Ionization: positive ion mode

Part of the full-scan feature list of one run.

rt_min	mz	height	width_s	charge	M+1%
0.12	145.935	2.9e1	6	-	-
0.19	158.010	2.0e1	6	-	-
0.25	145.935	3.2e1	11	-	-
0.28	258.889	1.6e1	4	-	-
0.30	117.942	2.2e1	7	-	-
0.36	142.967	1.5e1	3	-	-
0.48	128.951	3.3e1	3	-	-
0.50	143.964	2.7e1	33	-	-
0.50	135.951	1.5e1	9	-	-
0.57	186.961	2.4e1	12	-	-
0.61	241.892	1.6e1	6	-	-
0.62	128.955	3.6e1	9	-	-
0.62	135.947	1.6e1	4	-	-
0.63	117.938	2.2e1	11	-	-
0.64	145.935	2.7e1	11	-	-
0.64	117.942	2.1e1	5	-	-
0.68	146.167	3.7e1	5	-	-
0.69	146.172	2.6e1	4	-	-
0.70	296.949	5.7e1	4	-	-
0.70	757.841	2.8e1	3	-	-
0.70	758.833	2.5e1	2	-	-
0.70	681.826	2.5e1	4	-	-
0.70	703.783	2.4e1	4	-	-
0.70	885.808	1.6e1	3	-	-
0.70	647.840	1.5e1	3	-	-
0.71	525.908	6.4e1	3	-	-
0.71	700.810	5.5e1	3	-	-
0.71	528.894	5.5e1	3	-	-
0.71	612.893	5.2e1	3	-	-
0.71	555.868	5.1e1	3	-	-
0.71	300.913	4.8e1	4	-	-
0.71	498.915	4.8e1	4	-	-
0.71	215.921	4.6e1	4	-	-
0.71	110.267	3.6e1	3	-	-
0.71	301.904	3.5e1	3	-	-
0.71	105.007	3.4e1	5	-	-
0.71	499.903	3.3e1	2	-	-
0.71	417.873	3.1e1	4	-	-
0.71	117.949	3.1e1	3	-	-
0.71	615.869	2.9e1	3	-	-
0.71	115.992	2.8e1	4	-	-
0.71	130.023	2.8e1	4	-	-
0.71	678.830	2.1e1	3	-	-
0.71	156.017	1.8e1	4	-	-
0.72	214.921	6.6e1	4	-	-
0.72	527.893	6.4e1	3	-	-
0.72	411.926	5.8e1	4	-	-
0.72	100.027	5.3e1	4	-	-
0.72	263.940	5.1e1	3	-	-
0.72	701.802	5.0e1	4	-	-
0.72	610.902	4.6e1	3	-	-
0.72	222.911	4.0e1	4	-	-
0.72	443.882	3.5e1	3	-	-
0.72	529.872	3.3e1	4	-	-
0.72	871.831	2.7e1	4	-	-
0.72	868.844	2.6e1	3	-	-
0.72	242.004	2.3e1	3	-	-
0.72	484.861	2.2e1	3	-	-
0.73	496.912	4.2e1	3	-	-
0.73	123.045	3.7e1	4	-	-
0.73	298.949	3.1e1	4	-	-
0.73	113.017	2.5e1	4	-	-
0.73	153.037	2.4e1	4	-	-
0.73	151.955	2.0e1	4	-	-
0.73	354.939	1.6e1	3	-	-
0.74	497.914	2.8e1	2	-	-
0.77	780.640	5.9e1	2	-	-
0.79	207.900	6.2e1	3	-	-
0.79	210.888	3.8e1	3	-	-
0.84	484.710	6.9e1	2	-	-
0.84	116.038	3.4e1	3	-	-
0.85	131.057	6.7e1	5	-	-
0.85	320.968	2.4e1	3	-	-
0.85	329.009	2.0e1	3	-	-
0.87	203.057	5.9e1	4	-	-
0.89	252.979	1.6e1	3	-	-
0.92	109.030	5.9e1	4	-	-
0.92	204.092	3.7e1	4	-	-
0.93	136.067	6.7e1	3	-	-
0.93	268.106	6.2e1	3	-	-
0.93	146.096	5.0e1	4	-	-
0.93	306.134	4.8e1	3	-	-
0.93	820.259	4.6e1	3	-	-
0.93	514.135	4.2e1	4	-	-
0.93	115.041	3.1e1	4	-	-
0.93	1569.998	2.2e1	3	-	-
0.94	1578.497	6.4e1	3	-	-
0.94	1579.008	5.9e1	4	-	-
0.94	885.262	5.6e1	4	-	-
0.94	1125.347	4.2e1	5	-	-
0.94	1921.619	3.8e1	3	-	-
0.94	696.726	3.4e1	4	-	-
0.94	106.053	2.0e1	11	-	-
0.95	1579.521	5.4e1	4	-	-
0.95	1407.957	4.8e1	3	2	209
0.95	712.199	4.7e1	4	2	50
0.95	475.185	3.9e1	4	-	-
0.95	133.064	3.7e1	15	-	-
0.95	493.151	2.4e1	3	-	-
0.95	867.781	2.2e1	3	-	-
0.96	448.176	7.0e1	5	-	-
0.96	613.168	6.9e1	4	-	-
0.96	576.105	5.4e1	8	-	-
0.96	643.179	4.4e1	4	-	-
0.96	541.144	3.5e1	5	-	-
0.96	558.093	3.4e1	4	-	-
0.96	305.144	3.0e1	5	-	-
0.96	818.288	1.9e1	6	-	-
0.97	1201.254	6.9e1	7	-	-
0.97	169.016	3.9e1	3	-	-
0.97	455.018	3.3e1	6	-	-
0.97	775.140	2.6e1	3	-	-
0.97	219.034	1.9e1	4	-	-
0.97	509.039	1.6e1	7	-	-
0.97	1337.197	1.5e1	4	-	-
0.98	585.118	6.8e1	4	-	-
0.98	280.952	3.4e1	3	-	-
0.98	1240.222	1.7e1	4	-	-
0.99	776.129	4.1e1	7	-	-
0.99	495.033	2.7e1	3	-	-
0.99	1527.398	2.0e1	4	-	-
0.99	1067.340	1.7e1	5	-	-
1.00	165.060	3.6e1	4	-	-
1.00	1202.252	3.2e1	4	-	-
1.00	247.050	2.6e1	9	-	-
1.00	1550.342	2.0e1	3	-	-
1.00	227.027	1.8e1	4	-	-
1.00	501.040	1.7e1	5	-	-
1.00	1241.206	1.7e1	3	-	-
1.01	1239.209	3.7e1	6	-	-
1.01	1139.263	3.5e1	4	-	-
1.01	860.131	3.2e1	8	-	-
1.01	861.133	2.9e1	4	-	-
1.01	455.011	2.8e1	5	-	-
1.01	525.170	2.6e1	4	-	-
1.01	304.154	1.5e1	4	-	-
1.01	799.138	4.3e1	5	-	-
1.01	524.201	2.8e1	4	-	-
1.02	836.136	5.0e1	8	-	-
1.02	805.191	3.8e1	5	-	-
1.02	874.098	2.7e1	6	-	-
1.02	433.022	1.7e1	8	-	-
1.02	531.071	1.5e1	3	-	-
1.03	475.176	1.6e1	5	-	-
1.04	837.151	6.0e1	8	-	-
1.04	261.041	5.9e1	7	-	-
1.04	777.143	3.5e1	7	-	-
1.04	525.176	2.5e1	3	2	56
1.04	265.021	1.7e1	11	-	-
1.04	219.028	1.5e1	7	-	-
1.04	531.071	1.5e1	3	-	-
1.04	1178.271	1.5e1	3	-	-
1.05	783.206	4.0e1	5	-	-
1.05	432.176	2.3e1	4	-	-
1.05	163.065	2.2e1	3	-	-
1.05	712.204	1.9e1	3	-	-
1.05	175.127	1.8e1	5	-	-
1.06	837.140	5.3e1	5	1	40
1.06	558.089	3.0e1	7	-	-
1.06	541.134	2.2e1	6	-	-
1.06	326.118	1.8e1	3	-	-
1.06	1202.267	1.7e1	4	-	-
1.07	495.020	4.1e1	9	1	25
1.07	104.076	1.5e1	6	-	-
1.07	396.043	6.5e1	9	1	42
1.07	275.998	4.9e1	7	-	-
1.08	138.056	2.6e1	5	-	-
1.09	836.127	2.8e1	4	-	-
1.09	133.063	1.5e1	7	-	-
1.10	396.040	5.3e1	8	-	-
1.13	531.067	2.7e1	3	-	-
1.13	157.016	2.1e1	4	-	-
1.14	268.105	2.2e1	8	-	-
1.16	247.046	2.3e1	7	-	-
1.16	205.956	1.6e1	5	-	-
1.17	138.059	2.7e1	9	-	-
1.18	490.188	2.3e1	3	-	-
1.18	165.062	3.2e1	9	-	-
1.18	139.043	2.2e1	5	-	-
1.20	165.058	3.3e1	6	-	-
1.20	544.109	1.6e1	3	-	-
1.21	150.061	2.4e1	2	-	-
1.23	396.046	3.9e1	7	-	-
1.23	363.008	3.7e1	5	-	-
1.23	145.054	1.7e1	8	-	-
1.23	397.047	2.1e1	4	-	-
1.24	325.051	4.5e1	5	-	-
1.24	141.966	2.5e1	5	-	-
1.24	157.017	1.6e1	3	-	-
1.25	275.999	4.5e1	10	-	-
1.27	242.998	1.6e1	4	-	-
1.28	275.993	4.6e1	9	-	-
1.28	127.044	3.0e1	7	-	-
1.29	148.066	5.1e1	15	-	-
1.30	514.136	3.7e1	3	-	-
1.30	460.197	3.0e1	4	-	-
1.30	174.080	2.3e1	3	-	-
1.32	101.025	1.6e1	4	-	-
1.33	136.066	6.4e1	3	-	-
1.33	217.135	6.0e1	3	-	-
